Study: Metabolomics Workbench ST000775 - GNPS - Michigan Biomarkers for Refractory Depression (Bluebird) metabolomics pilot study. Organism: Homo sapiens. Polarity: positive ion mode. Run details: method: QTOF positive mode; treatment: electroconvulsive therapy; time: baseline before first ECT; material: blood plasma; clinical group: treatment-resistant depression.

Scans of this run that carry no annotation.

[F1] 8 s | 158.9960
{"mz": [116.978,99.975,98.970,71.949,56.963,54.985], "int": [3,3,100,11,6,11]}

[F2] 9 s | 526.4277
{"mz": [526.428,517.582,509.422,509.397,365.144,327.199,283.174,239.160,221.134,177.113,133.086,89.062], "int": [100,2,1,11,2,42,1,5,3,6,10,7]}

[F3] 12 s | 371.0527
{"mz": [371.055,353.029,352.932,329.012,329.001,311.052,310.998,310.923,308.954,293.011,292.995,271.932,268.271,268.262,267.012,232.982,222.896,195.038,178.873,129.057,116.967,59.062], "int": [100,16,6,13,7,11,37,7,16,13,5,7,5,7,7,41,6,68,7,6,25,53]}

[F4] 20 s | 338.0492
{"mz": [285.030,232.031,230.029,194.062,179.029,177.033,105.084,90.056,88.059,73.031,71.034], "int": [13,10,2,2,96,100,5,5,18,6,24]}

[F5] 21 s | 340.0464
{"mz": [287.043,285.045,234.040,232.045,196.066,181.037,179.040,177.044,105.090,90.062,88.065,73.035,71.039], "int": [8,4,4,6,2,38,100,36,3,8,13,9,16]}

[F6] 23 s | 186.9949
{"mz": [186.995,112.896,104.993], "int": [26,63,100]}

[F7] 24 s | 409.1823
{"mz": [409.182,310.847,309.850,308.847,276.902,268.829,236.917,234.918,212.872,210.872,138.939,136.940,114.893,112.896], "int": [100,58,2,5,2,3,2,6,14,3,4,10,34,17]}

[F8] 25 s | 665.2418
{"mz": [665.246,647.231,629.219,566.909,566.765,529.199,482.934,333.104,332.894,320.920,316.920,315.133,315.098,302.947,300.949,294.877,292.876,234.916,220.940,138.939,136.939,112.896], "int": [100,44,19,24,22,36,16,28,27,18,23,41,28,22,18,19,37,27,17,19,34,22]}

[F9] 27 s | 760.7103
{"mz": [760.701,662.726,596.877,580.740,580.720,578.901,564.918,564.765,562.760,498.902,496.895,488.831,482.922,466.787,368.863,332.897,318.918,316.922,310.844,308.850,234.916,136.939], "int": [100,46,42,40,38,38,46,78,39,45,41,40,41,73,35,41,82,82,47,38,53,44]}

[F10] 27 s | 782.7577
{"mz": [782.759,684.784,610.849,602.804,602.773,586.810,512.866,504.824,504.796,488.831,430.865,414.902,406.827,390.849,332.898,316.917,308.850,292.873,234.917,210.871,136.940,112.895], "int": [100,36,13,10,31,86,15,15,18,75,10,14,16,22,33,14,56,55,34,18,10,10]}

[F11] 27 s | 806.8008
{"mz": [806.800,746.775,708.889,708.846,708.824,708.779,626.821,610.847,542.904,528.844,527.153,513.002,512.872,430.868,414.895,332.894,316.920,292.879,234.916,218.945,176.873,136.940], "int": [73,5,3,9,21,4,48,100,2,43,2,2,81,20,37,94,47,2,47,11,3,13]}

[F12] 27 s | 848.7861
{"mz": [750.809,750.747,668.836,668.801,652.848,652.814,586.818,570.835,554.857,554.668,528.841,496.895,488.828,472.855,390.849,332.890,316.917,308.854,292.877,276.905,234.916,136.941], "int": [86,19,23,25,40,25,25,100,43,17,21,15,26,82,18,23,32,35,85,14,32,20]}

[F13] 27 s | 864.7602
{"mz": [864.753,766.804,766.777,684.769,668.812,668.786,602.798,586.809,570.826,504.796,488.824,472.855,414.900,390.853,374.882,334.878,332.892,316.924,316.912,308.850,292.871,234.922], "int": [100,9,29,8,25,13,7,47,45,7,51,31,10,12,7,7,24,9,8,17,34,12]}

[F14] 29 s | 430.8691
{"mz": [430.868,371.016,370.994,370.927,332.895,234.917,136.940], "int": [12,2,7,3,84,100,89]}

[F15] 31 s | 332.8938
{"mz": [332.894,273.081,272.950,235.050,234.917,176.876,136.941], "int": [18,2,9,3,74,2,100]}

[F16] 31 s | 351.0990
{"mz": [351.101,333.050,317.046,269.109,268.995,253.050,252.917,138.932], "int": [100,6,6,3,1,5,24,3]}

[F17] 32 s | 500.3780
{"mz": [500.375,483.352,481.820,465.345,447.358,429.336,425.137,421.900,349.267,309.223,291.214,251.187,233.175,175.135,117.093,115.076,59.052,57.036], "int": [100,63,3,7,3,2,11,2,2,2,5,2,10,14,8,2,10,1]}

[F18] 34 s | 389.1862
{"mz": [389.192,372.234,371.055,345.004,331.058,331.044,331.037,329.075,310.986,287.052,278.008,275.187,272.972,232.991,209.128,195.037,134.971,116.969,107.075,106.075,105.070], "int": [100,3,67,8,8,5,10,23,5,14,7,9,7,9,6,89,10,30,16,24,33]}

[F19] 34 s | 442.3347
{"mz": [442.334,425.310,407.303,405.954,382.258,291.209,233.175,175.132,117.093,59.065,59.052,57.036], "int": [100,89,4,12,10,9,15,20,9,4,11,3]}

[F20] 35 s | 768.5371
{"mz": [768.534,751.509,393.285,376.258], "int": [16,13,68,100]}

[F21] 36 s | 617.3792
{"mz": [617.382,600.434,599.442,524.367,399.242,299.145,292.219,291.217,242.130,234.172,233.175,186.067,176.136,175.133,168.056,117.092,59.051], "int": [46,41,3,2,2,2,3,2,100,3,7,10,4,9,19,7,5]}

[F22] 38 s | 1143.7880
{"mz": [1143.786,768.535,751.508,393.285,376.258], "int": [16,76,29,100,56]}

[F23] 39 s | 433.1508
{"mz": [433.154,416.214,415.203,398.197,377.090,282.141,281.140,244.995,147.117,147.063,136.084,135.081,129.054,120.089,119.085,107.085], "int": [38,100,3,3,3,8,4,3,3,2,9,16,3,21,37,3]}

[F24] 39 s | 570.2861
{"mz": [570.284,195.036,152.987,134.980,116.968], "int": [100,93,2,2,12]}

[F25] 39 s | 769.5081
{"mz": [752.510,394.289,393.285,377.263,376.259], "int": [18,54,54,98,100]}

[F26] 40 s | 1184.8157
{"mz": [1184.808,809.559,434.311], "int": [12,33,100]}

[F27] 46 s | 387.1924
{"mz": [387.193,370.186,331.129,314.123,275.067,231.077,227.048,175.015,105.070,83.051], "int": [82,7,100,5,9,6,3,36,2,2]}

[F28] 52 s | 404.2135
{"mz": [387.192,331.131,275.069,231.077,227.045,175.015,105.071], "int": [100,68,7,5,2,17,3]}

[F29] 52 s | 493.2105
{"mz": [493.212,476.301,476.285,451.166,433.157,420.236,395.107,395.089,391.230,387.202,377.094,377.083,363.166,331.135,321.023,307.116,275.069,195.037,181.024,175.016,165.030,147.019], "int": [74,5,5,100,19,4,30,5,4,7,14,7,5,46,3,3,4,3,5,6,5,5]}

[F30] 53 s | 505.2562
{"mz": [505.259,460.877,449.146,447.207,445.227,445.016,444.982,444.961,427.196,425.399,425.368,425.345,408.340,407.331,393.086,384.963,383.968,337.025,260.983,239.149,133.085,59.062], "int": [100,1,10,11,1,4,5,2,2,2,24,2,35,5,22,2,2,7,2,3,4,4]}

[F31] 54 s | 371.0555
{"mz": [371.054,354.009,352.831,329.003,315.150,315.132,315.115,312.233,311.019,311.004,293.177,293.014,272.948,241.175,232.984,195.036,129.051,116.964,86.041,85.028,59.067,59.063], "int": [79,21,21,34,20,83,33,55,13,13,26,94,25,12,19,100,13,19,10,20,14,65]}

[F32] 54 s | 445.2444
{"mz": [445.242,428.353,428.294,427.318,410.327,410.312,409.318,392.319,385.302,384.949,364.323,341.030,253.192,195.033,59.064], "int": [100,2,2,3,2,2,3,1,3,1,3,1,1,4,32]}

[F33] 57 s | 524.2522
{"mz": [524.247,507.240,507.222,451.162,450.146,433.151,395.100,387.197,377.092,339.039,331.132,175.016], "int": [8,3,3,100,2,8,20,9,6,2,12,2]}

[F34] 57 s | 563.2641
{"mz": [563.262,521.304,503.309,503.290,483.400,466.394,466.375,398.953,317.180,195.034,59.062], "int": [100,1,2,2,1,2,2,1,1,3,13]}

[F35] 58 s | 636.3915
{"mz": [577.203,576.155,576.112,556.442,539.414,177.111,133.087], "int": [2,3,6,100,26,3,3]}

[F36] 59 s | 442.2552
{"mz": [442.259,382.133,365.252,100.113,83.092,83.084,59.060,55.059], "int": [94,9,20,100,9,4,4,3]}

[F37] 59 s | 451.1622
{"mz": [451.163,434.193,434.155,433.162,397.302,395.101,391.197,391.004,390.971,387.322,387.203,387.190,377.089,339.036,331.134,313.129,275.067,181.028,175.014,120.092,83.048], "int": [100,27,16,28,3,43,10,11,34,8,8,5,25,21,54,2,11,9,8,4,1]}

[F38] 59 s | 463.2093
{"mz": [463.210,381.104,376.265,365.138,363.318,342.017,59.063], "int": [100,19,10,10,6,3,22]}

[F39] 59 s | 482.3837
{"mz": [465.353,465.246,447.343,429.335,419.351,411.328,402.269,401.343,387.330,385.290,383.337,331.266,305.215,283.177,279.236,225.068,201.159,195.039,177.107,133.096,95.088,89.061], "int": [89,26,100,62,7,48,40,39,14,63,9,7,6,48,26,6,5,11,5,8,5,5]}

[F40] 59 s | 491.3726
{"mz": [491.372,473.370,473.346,455.355,413.353,379.160,286.245,283.096,195.036,125.092,59.063], "int": [100,13,26,35,17,54,7,3,23,5,18]}

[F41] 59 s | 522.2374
{"mz": [522.238,505.213,449.148,393.086,337.027,260.994], "int": [16,9,100,45,12,5]}

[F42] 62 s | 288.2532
{"mz": [288.253,271.226,270.240,253.221,253.189,227.201,226.220,217.199,183.172,141.080,139.145,119.088,109.104,106.087,93.069,88.078,71.090,70.068,57.072], "int": [100,5,14,6,1,28,8,2,2,2,1,3,2,33,1,16,2,6,2]}

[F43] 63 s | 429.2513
{"mz": [429.254,383.332,371.327,371.053,369.001,364.725,309.183,268.286,268.263,59.063], "int": [100,14,23,16,25,3,9,2,59,24]}

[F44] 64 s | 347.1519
{"mz": [329.015,303.032,287.032,285.041,285.013,264.981,240.085,237.082,235.099,227.013,226.975,215.059,201.152,198.130,195.039,172.986,139.003,138.966,124.089,116.127,91.056,59.062], "int": [14,100,13,66,46,9,8,44,8,16,8,11,11,72,7,7,9,12,6,33,54,24]}

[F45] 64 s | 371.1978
{"mz": [371.199,315.135,292.999,268.264,231.081,195.037,175.016,116.968,59.063], "int": [15,11,2,100,4,6,5,3,10]}

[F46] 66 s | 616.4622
{"mz": [616.461,599.456,599.434,581.425,557.160,556.265,543.138,498.135,459.273,417.250,415.248,317.183,274.270,229.213,185.186,177.112,133.085,89.060], "int": [100,5,17,1,29,2,2,2,2,2,2,2,4,2,2,4,4,1]}

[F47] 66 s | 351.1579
{"mz": [351.160,295.105,277.087,277.072,259.077,250.992,233.060,232.976,231.089,231.074,221.092,221.067,215.084,193.065,146.876,133.024], "int": [22,3,90,13,68,3,16,6,22,9,4,11,8,100,5,9]}

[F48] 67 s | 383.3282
{"mz": [383.330,366.293,338.999,338.309,338.291,323.221,323.001,322.981,301.142,265.139,218.958,161.098,157.100,121.097,81.068,59.062], "int": [100,4,1,4,2,3,3,4,16,3,2,2,5,1,2,3]}

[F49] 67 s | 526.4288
{"mz": [526.427,509.400,509.374,509.359,491.373,491.359,473.363,468.306,327.199,231.175,227.200,137.099,133.084,121.101,89.066,89.059,60.086,59.064], "int": [100,20,15,4,11,27,8,17,29,4,4,3,15,2,6,7,1,6]}

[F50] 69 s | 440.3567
{"mz": [440.356,423.330,422.348,405.244,377.295,283.174,185.183,177.113,133.087,99.125,89.061,85.103,71.084], "int": [96,100,3,10,2,28,3,14,13,6,12,3,6]}

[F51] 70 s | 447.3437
{"mz": [447.348,430.292,429.356,429.328,401.367,389.138,365.127,350.327,333.310,333.294,273.215,253.088,237.967,195.037,151.099,95.050,89.062,59.064], "int": [59,29,19,48,9,5,18,100,33,66,4,38,4,64,23,2,2,5]}

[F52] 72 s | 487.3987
{"mz": [487.400,470.370,470.327,434.371,427.007,416.356,293.201,293.154,281.258,281.238,146.881,135.067], "int": [11,78,42,100,40,44,16,8,40,48,12,22]}

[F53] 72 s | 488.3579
{"mz": [488.355,471.332,435.387,425.345,359.204,277.221,277.210,271.160,233.189,209.119,177.124,177.108,165.089,133.087,121.066,89.062,89.058], "int": [100,56,3,2,24,4,2,3,5,7,1,2,5,9,6,2,2]}

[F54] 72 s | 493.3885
{"mz": [493.387,476.305,476.293,475.372,439.353,420.236,419.233,377.324,365.277,364.187,308.108,251.040,195.033,184.075,175.148,135.077,57.074], "int": [67,27,30,34,100,25,13,18,18,29,11,37,50,25,8,4,7]}

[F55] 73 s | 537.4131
{"mz": [537.411,520.410,520.253,520.239,519.409,519.387,519.351,502.415,502.401,501.416,501.386,459.385,399.309,391.362,389.324,301.135,281.051,259.059,231.097,223.175,195.038,105.073], "int": [54,23,19,63,46,23,15,52,45,45,41,29,100,20,20,12,22,11,20,15,14,10]}

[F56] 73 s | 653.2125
{"mz": [653.213,184.079,59.063], "int": [100,3,10]}

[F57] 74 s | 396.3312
{"mz": [396.332,379.305,379.268,379.215,273.238,267.090,261.152,249.088,239.168,239.148,229.221,177.113,151.093,149.024,133.085,119.069,113.131,101.059,89.062,85.101,71.088,57.073], "int": [64,100,8,29,5,3,13,3,2,18,4,8,2,47,16,2,4,3,8,5,2,3]}

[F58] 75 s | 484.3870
{"mz": [484.382,467.365,467.168,449.360,431.349,421.383,421.363,413.340,403.354,389.343,385.350,327.199,319.226,291.226,279.238,263.238,229.218,189.161,184.071,177.111,133.086,89.061], "int": [99,100,5,45,45,4,8,28,25,9,4,11,13,6,7,5,4,4,5,8,13,3]}

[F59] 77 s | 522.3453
{"mz": [522.344,520.665,504.332,449.151,186.077,185.076,184.073,126.001,124.999,104.108,86.100,59.065], "int": [100,2,12,4,10,12,37,1,4,2,2,1]}

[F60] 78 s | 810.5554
{"mz": [810.552,793.535,616.175,557.163,498.140,335.264,291.235,177.110,133.083], "int": [100,9,29,1,1,1,1,1,1]}

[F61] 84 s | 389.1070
{"mz": [371.054,281.051,223.063,207.034,195.036,152.989,134.979,116.968], "int": [18,2,3,3,100,2,4,28]}

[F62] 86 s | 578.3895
{"mz": [578.392,561.274,520.340,502.330,451.164,184.074,104.108], "int": [10,3,100,7,4,13,3]}

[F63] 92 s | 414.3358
{"mz": [414.335,397.294,379.322,361.302,351.324,294.002,271.154,233.990,232.987,209.118,177.112,165.090,133.085,121.065,89.060,71.087], "int": [100,12,1,1,1,1,11,1,1,1,1,1,1,2,1,1]}
